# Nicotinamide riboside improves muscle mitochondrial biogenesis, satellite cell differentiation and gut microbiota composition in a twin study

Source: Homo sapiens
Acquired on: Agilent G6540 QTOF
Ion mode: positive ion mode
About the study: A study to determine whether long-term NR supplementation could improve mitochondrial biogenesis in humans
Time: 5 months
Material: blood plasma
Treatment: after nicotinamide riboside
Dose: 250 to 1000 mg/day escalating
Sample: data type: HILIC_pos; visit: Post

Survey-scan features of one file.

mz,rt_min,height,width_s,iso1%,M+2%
702.535,5.34,4.2e2,20,-,-
252.158,5.34,3.9e2,9,-,-
337.142,5.34,3.9e2,4,-,-
147.044,5.35,1.1e3,3,-,-
415.057,5.35,5.6e2,3,-,-
391.341,5.35,3.9e2,13,-,-
237.170,5.36,1.1e3,21,-,-
199.128,5.36,8.7e2,5,-,-
266.172,5.36,8.4e2,22,-,-
330.098,5.36,6.3e2,15,-,-
276.197,5.36,3.7e2,6,-,-
251.184,5.37,8.0e2,16,-,-
446.136,5.37,5.2e2,5,-,-
394.169,5.37,5.2e2,5,-,-
312.329,5.37,3.9e2,4,-,-
288.091,5.37,3.7e2,9,-,-
226.161,5.38,6.5e2,11,-,-
221.026,5.40,1.9e3,5,-,-
89.060,5.40,7.7e2,12,-,-
212.178,5.40,6.3e2,8,-,-
157.132,5.40,6.1e2,9,-,-
122.054,5.40,4.0e2,6,-,-
702.537,5.40,3.7e2,13,-,-
685.436,5.41,9.3e2,21,-,-
457.163,5.41,5.9e2,16,-,-
469.392,5.41,5.4e2,20,-,-
143.081,5.41,4.7e2,4,-,-
135.044,5.41,4.0e2,4,-,-
414.269,5.42,6.1e2,18,-,-
358.305,5.42,4.1e2,9,-,-
502.204,5.42,3.9e2,6,-,-
367.142,5.43,8.9e2,13,-,-
79.989,5.43,8.0e2,22,-,-
241.129,5.44,1.8e3,4,-,-
155.081,5.44,6.1e2,12,-,-
209.135,5.44,5.9e2,6,-,-
65.019,5.44,4.7e2,18,-,-
316.320,5.44,4.6e2,16,-,-
124.041,5.44,4.0e2,5,-,-
334.136,5.45,7.3e2,6,-,-
145.050,5.45,6.6e2,8,-,-
289.070,5.45,5.9e2,5,-,-
388.355,5.45,5.1e2,12,-,-
105.073,5.45,5.0e2,13,-,-
414.087,5.45,4.5e2,12,-,-
196.866,5.45,4.4e2,6,-,-
408.180,5.45,3.7e2,7,-,-
188.103,5.46,1.5e3,3,-,-
336.312,5.46,7.3e2,27,-,-
227.174,5.46,6.2e2,15,-,-
407.074,5.46,5.5e2,13,-,-
82.944,5.46,5.5e2,14,-,-
309.226,5.46,5.2e2,8,-,-
224.096,5.46,4.5e2,20,-,-
387.126,5.46,3.8e2,4,-,-
319.284,5.46,3.7e2,11,-,-
221.025,5.47,1.6e3,8,-,-
281.193,5.47,6.2e2,10,-,-
152.071,5.47,3.8e2,7,-,-
105.042,5.48,1.4e3,20,-,-
222.113,5.48,1.2e3,6,-,-
237.231,5.48,6.5e2,16,-,-
158.092,5.48,5.8e2,3,-,-
263.073,5.48,5.8e2,10,-,-
557.446,5.48,4.7e2,10,-,-
409.369,5.48,4.5e2,10,-,-
90.935,5.48,4.3e2,18,-,-
145.098,5.49,1.5e3,3,-,-
406.329,5.49,8.4e2,12,-,-
358.309,5.49,5.5e2,14,-,-
360.128,5.49,4.7e2,3,-,-
417.148,5.49,3.8e2,13,-,-
195.074,5.50,1.7e3,4,-,-
265.022,5.50,6.6e2,7,-,-
390.106,5.50,5.7e2,9,-,-
362.332,5.50,5.0e2,15,-,-
394.164,5.50,4.1e2,10,-,-
265.117,5.50,4.0e2,6,-,-
123.055,5.51,5.1e2,18,-,-
165.112,5.51,4.7e2,6,-,-
111.056,5.51,4.0e2,8,-,-
80.948,5.52,1.8e3,14,-,-
163.060,5.52,8.1e2,4,-,-
272.231,5.52,5.5e2,6,-,-
391.102,5.53,2.0e3,6,23,-
413.084,5.53,1.9e3,14,-,-
140.068,5.53,1.8e3,14,-,-
376.306,5.53,9.0e2,4,-,-
450.317,5.53,5.7e2,13,-,-
412.087,5.53,4.4e2,14,-,-
172.107,5.53,4.3e2,11,-,-
283.179,5.53,4.0e2,4,-,-
153.102,5.53,3.9e2,3,-,-
161.092,5.54,1.5e3,2,-,-
431.158,5.54,5.4e2,5,-,-
128.082,5.54,5.2e2,5,-,-
244.078,5.55,6.0e2,5,-,-
202.068,5.55,5.9e2,4,-,-
311.315,5.55,4.0e2,9,-,-
413.266,5.56,2.0e3,22,-,-
158.964,5.56,1.2e3,2,-,-
173.128,5.56,6.6e2,6,-,-
143.081,5.57,1.7e3,3,-,-
231.085,5.57,5.9e2,11,-,-
210.160,5.57,4.9e2,6,-,-
229.105,5.57,4.2e2,7,-,-
189.087,5.57,3.7e2,11,-,-
377.323,5.58,6.8e2,23,-,-
432.123,5.58,6.0e2,7,-,-
262.255,5.58,4.1e2,5,-,-
217.105,5.58,4.0e2,17,-,-
670.046,5.59,1.3e3,2,-,-
588.992,5.59,8.5e2,2,-,-
295.001,5.60,2.1e3,3,-,-
148.004,5.60,2.0e3,4,-,-
316.982,5.60,1.9e3,4,-,-
212.103,5.60,1.5e3,2,-,-
278.124,5.60,1.3e3,2,-,-
567.011,5.60,1.1e3,2,-,-
435.323,5.60,7.1e2,7,-,-
251.183,5.60,6.9e2,10,-,-
156.113,5.60,5.1e2,4,-,-
209.139,5.60,4.8e2,7,-,-
196.145,5.60,4.6e2,7,-,-
707.490,5.60,4.3e2,12,-,-
114.055,5.61,5.5e2,21,-,-
784.523,5.61,3.7e2,4,-,-
132.076,5.61,3.7e2,4,-,-
600.467,5.62,6.8e2,15,-,-
382.379,5.63,1.3e3,7,-,-
187.057,5.63,6.2e2,10,-,-
230.095,5.64,1.7e3,3,-,-
383.394,5.64,5.5e2,4,-,-
216.922,5.66,9.0e2,4,-,-
208.134,5.66,7.2e2,23,-,-
317.055,5.66,6.8e2,20,-,-
125.032,5.66,5.4e2,4,-,-
184.091,5.66,4.5e2,2,-,-
145.076,5.66,4.4e2,27,-,-
183.112,5.66,4.2e2,10,-,-
199.130,5.67,1.8e3,6,-,-
294.939,5.67,1.8e3,4,-,-
90.976,5.67,1.6e3,3,-,-
173.078,5.67,1.5e3,6,-,-
430.913,5.67,1.4e3,2,-,-
362.926,5.67,1.4e3,2,-,-
144.063,5.67,1.4e3,2,-,-
203.054,5.67,1.3e3,3,-,-
250.177,5.67,1.1e3,4,-,-
140.068,5.67,9.9e2,3,-,-
227.156,5.67,6.1e2,5,-,-
158.964,5.68,1.6e3,4,-,-
217.155,5.68,1.2e3,2,-,-
615.487,5.68,4.2e2,34,-,-
277.090,5.69,1.5e3,2,-,-
231.169,5.69,1.1e3,2,-,-
212.144,5.69,9.9e2,7,-,-
90.055,5.69,8.5e2,2,-,-
501.199,5.69,5.0e2,9,-,-
56.049,5.70,1.5e3,5,-,-
189.124,5.70,1.4e3,3,-,-
239.149,5.70,1.1e3,24,-,-
309.227,5.70,5.5e2,12,-,-
541.449,5.70,4.7e2,28,-,-
256.176,5.70,4.7e2,9,-,-
439.383,5.71,9.1e2,18,-,-
333.300,5.71,5.9e2,8,-,-
111.055,5.71,4.7e2,10,-,-
57.033,5.71,4.3e2,2,-,-
157.134,5.71,3.8e2,12,-,-
223.154,5.72,8.6e2,20,-,-
145.985,5.72,8.1e2,9,-,-
203.104,5.72,5.9e2,7,-,-
244.191,5.72,5.5e2,6,-,-
157.170,5.73,1.4e3,33,-,-
80.948,5.73,5.0e2,9,-,-
217.107,5.73,4.6e2,6,-,-
276.194,5.73,4.4e2,3,-,-
416.144,5.73,3.8e2,4,-,-
784.531,5.74,8.1e2,4,-,-
196.126,5.74,7.4e2,21,-,-
336.313,5.74,6.5e2,5,-,-
316.318,5.74,5.6e2,4,-,-
179.126,5.74,4.9e2,11,-,-
165.111,5.74,4.1e2,21,-,-
244.264,5.74,4.0e2,4,-,-
62.928,5.75,3.9e2,5,-,-
109.075,5.76,8.0e2,3,-,-
272.233,5.76,5.5e2,10,-,-
136.048,5.78,2.0e3,2,-,-
249.155,5.78,1.3e3,2,-,-
176.040,5.78,1.1e3,3,-,-
114.066,5.78,1.0e3,4,-,-
199.127,5.79,8.3e2,5,-,-
136.111,5.79,6.0e2,8,-,-
266.224,5.79,5.5e2,18,-,-
350.326,5.81,1.2e3,39,-,-
409.372,5.81,4.5e2,23,-,-
170.126,5.81,4.4e2,5,-,-
276.199,5.81,4.0e2,7,-,-
59.060,5.81,3.9e2,9,-,-
168.123,5.82,1.4e3,16,-,-
180.087,5.82,1.2e3,6,-,-
226.160,5.82,7.8e2,10,-,-
242.221,5.82,5.9e2,14,-,-
149.023,5.82,4.7e2,32,-,-
784.523,5.82,4.3e2,4,-,-
281.196,5.82,3.9e2,18,-,-
182.986,5.82,3.8e2,7,-,-
145.098,5.82,3.8e2,15,-,-
134.019,5.83,6.2e2,3,-,-
247.141,5.83,4.7e2,3,-,-
134.966,5.83,4.3e2,12,-,-
227.174,5.84,1.1e3,15,-,-
244.193,5.84,7.7e2,6,-,-
138.058,5.84,7.6e2,4,-,-
161.092,5.84,6.7e2,4,-,-
752.499,5.84,5.8e2,3,-,-
64.016,5.85,2.0e3,24,-,-
203.104,5.85,7.6e2,4,-,-
283.141,5.85,5.8e2,5,-,-
209.140,5.85,5.5e2,6,-,-
572.234,5.85,4.0e2,18,-,-
135.055,5.85,3.7e2,5,-,-
243.288,5.86,8.4e2,9,-,-
189.086,5.86,7.9e2,3,-,-
129.102,5.86,7.9e2,12,-,-
245.949,5.86,6.8e2,2,-,-
416.149,5.86,6.1e2,5,-,-
212.174,5.86,5.4e2,6,-,-
123.054,5.86,4.6e2,10,-,-
171.151,5.86,4.6e2,6,-,-
351.329,5.86,4.1e2,10,-,-
142.948,5.86,4.1e2,3,-,-
237.169,5.88,8.6e2,22,-,-
658.506,5.88,7.3e2,3,-,-
158.156,5.88,6.9e2,4,-,-
384.347,5.88,6.8e2,16,-,-
178.109,5.88,4.9e2,6,-,-
210.162,5.89,6.0e2,17,-,-
325.200,5.89,4.9e2,9,-,-
156.113,5.89,4.8e2,11,-,-
203.062,5.89,4.3e2,14,-,-
198.088,5.90,1.3e3,2,-,-
246.145,5.90,8.0e2,3,-,-
309.226,5.90,5.4e2,2,-,-
223.119,5.90,3.7e2,7,-,-
151.048,5.91,1.1e3,2,-,-
322.286,5.91,6.0e2,15,-,-
791.514,5.91,4.3e2,3,-,-
262.253,5.91,3.8e2,13,-,-
295.212,5.92,8.4e2,6,-,-
483.408,5.92,8.1e2,43,-,-
133.082,5.92,7.1e2,6,-,-
239.147,5.92,7.0e2,7,-,-
76.039,5.92,6.6e2,3,-,-
101.034,5.92,5.7e2,2,-,-
395.360,5.92,4.8e2,4,-,-
425.368,5.92,4.3e2,24,-,-
512.416,5.93,1.3e3,59,36,-
162.115,5.93,6.8e2,9,-,-
209.137,5.93,5.3e2,12,-,-
141.065,5.93,3.7e2,5,-,-
310.311,5.94,1.8e3,40,28,-
300.200,5.94,6.3e2,6,-,-
469.392,5.94,6.2e2,4,-,-
707.490,5.94,5.7e2,21,-,-
196.144,5.94,4.3e2,4,-,-
261.145,5.95,1.0e3,2,-,-
148.096,5.95,5.3e2,5,-,-
150.113,5.96,8.2e2,17,-,-
251.186,5.96,6.8e2,27,-,-
284.295,5.97,1.5e3,23,-,-
276.195,5.97,6.7e2,31,-,-
173.078,5.97,5.3e2,5,-,-
146.081,5.97,5.0e2,6,-,-
272.235,5.97,4.4e2,6,-,-
309.220,5.97,3.9e2,6,-,-
171.076,5.98,1.5e3,13,-,-
176.104,5.98,1.1e3,8,-,-
189.086,5.98,6.6e2,10,-,-
155.081,5.98,6.2e2,24,-,-
378.321,5.98,3.8e2,7,-,-
164.030,5.99,1.9e3,2,-,-
56.049,5.99,1.6e3,4,-,-
394.165,5.99,1.1e3,11,-,-
210.158,5.99,4.9e2,4,-,-
111.091,5.99,4.0e2,10,-,-
173.091,6.00,1.1e3,2,-,-
416.147,6.00,5.3e2,12,-,-
189.089,6.00,5.3e2,7,-,-
628.499,6.00,4.7e2,53,-,-
189.123,6.01,1.2e3,4,-,-
122.054,6.01,8.1e2,31,-,-
196.126,6.01,5.9e2,8,-,-
428.337,6.01,5.3e2,16,-,-
226.180,6.01,5.0e2,4,-,-
171.149,6.01,4.0e2,9,-,-
391.342,6.01,3.8e2,8,-,-
143.116,6.02,6.9e2,6,-,-
333.300,6.02,4.8e2,10,-,-
257.222,6.02,4.3e2,14,-,-
237.235,6.03,6.2e2,11,-,-
229.198,6.03,4.7e2,13,-,-
90.935,6.03,4.3e2,9,-,-
243.205,6.03,4.0e2,9,-,-
187.057,6.04,5.2e2,3,-,-
145.075,6.04,5.0e2,21,-,-
142.947,6.04,4.6e2,20,-,-
161.090,6.04,4.0e2,5,-,-
134.966,6.04,3.8e2,7,-,-
295.129,6.05,8.5e2,2,-,-
527.434,6.05,7.0e2,24,-,-
251.154,6.05,4.1e2,6,-,-
197.130,6.05,4.1e2,7,-,-
139.050,6.05,3.9e2,14,-,-
184.071,6.06,1.0e3,6,-,-
244.130,6.06,7.3e2,3,-,-
138.057,6.06,4.4e2,10,-,-
103.050,6.06,4.2e2,4,-,-
80.948,6.06,4.0e2,4,-,-
208.135,6.07,5.8e2,6,-,-
262.128,6.07,5.5e2,3,-,-
358.092,6.07,4.5e2,20,-,-
193.144,6.08,9.4e2,4,-,-
378.325,6.08,5.8e2,5,-,-
196.129,6.08,4.8e2,3,-,-
152.118,6.09,5.8e2,20,-,-
382.379,6.10,1.2e3,20,-,-
198.160,6.10,1.1e3,21,-,-
428.383,6.10,5.1e2,14,-,-
242.221,6.10,4.0e2,7,-,-
325.201,6.10,3.7e2,3,-,-
203.113,6.11,8.0e2,4,-,-
56.049,6.11,5.5e2,6,-,-
644.494,6.11,4.7e2,27,-,-
167.014,6.11,4.5e2,13,-,-
173.077,6.12,5.1e2,7,-,-
157.132,6.12,4.4e2,9,-,-
182.986,6.12,4.1e2,5,-,-
413.262,6.12,4.0e2,7,-,-
367.151,6.13,9.4e2,2,-,-
664.457,6.13,9.1e2,23,-,-
125.986,6.13,4.0e2,4,-,-
199.130,6.14,6.4e2,16,-,-
708.506,6.14,5.5e2,18,-,-
351.331,6.14,5.0e2,6,-,-
497.423,6.14,4.3e2,12,-,-
181.171,6.14,3.9e2,6,-,-
436.340,6.15,6.8e2,18,-,-
195.185,6.15,6.3e2,20,-,-
208.133,6.15,5.7e2,10,-,-
340.351,6.15,3.7e2,4,-,-
225.133,6.16,5.4e2,4,-,-
152.037,6.16,5.3e2,2,-,-
141.066,6.16,5.2e2,24,-,-
413.269,6.17,5.3e2,8,-,-
239.151,6.17,5.2e2,8,-,-
137.071,6.18,3.7e2,10,-,-
162.113,6.19,6.0e2,19,-,-
707.495,6.19,5.1e2,4,-,-
257.224,6.19,4.6e2,10,-,-
212.146,6.20,9.7e2,3,-,-
614.484,6.20,8.9e2,34,56,-
336.319,6.20,6.6e2,12,-,-
158.965,6.20,5.2e2,9,-,-
139.049,6.20,4.2e2,7,-,-
312.326,6.21,7.1e2,10,-,-
208.169,6.21,4.1e2,12,-,-
183.112,6.21,3.7e2,5,-,-
228.196,6.22,1.9e3,37,-,-
136.112,6.22,9.0e2,4,-,-
244.191,6.22,8.4e2,7,-,-
272.233,6.22,7.5e2,11,-,-
285.299,6.22,4.0e2,7,-,-
148.097,6.23,5.3e2,10,-,-
644.497,6.23,5.3e2,9,-,-
80.948,6.23,3.9e2,5,-,-
223.988,6.24,6.3e2,10,-,-
325.200,6.24,5.6e2,6,-,-
565.567,6.24,5.0e2,6,-,-
428.383,6.24,4.9e2,5,-,-
124.039,6.24,4.6e2,7,-,-
157.132,6.24,4.2e2,3,-,-
187.059,6.24,3.9e2,10,-,-
56.049,6.24,3.7e2,5,-,-
663.453,6.25,1.6e3,11,-,-
392.288,6.25,1.0e3,5,-,-
556.441,6.25,9.3e2,31,-,-
103.050,6.25,5.7e2,5,-,-
162.076,6.26,1.5e3,5,-,-
180.088,6.26,9.4e2,12,-,-
571.462,6.26,7.6e2,3,-,-
125.987,6.26,6.1e2,3,-,-
378.323,6.27,5.7e2,5,-,-
333.300,6.27,5.2e2,7,-,-
452.394,6.28,1.3e3,54,-,-
111.055,6.28,4.4e2,15,-,-
679.509,6.29,4.8e2,15,-,-
541.449,6.29,4.3e2,11,-,-
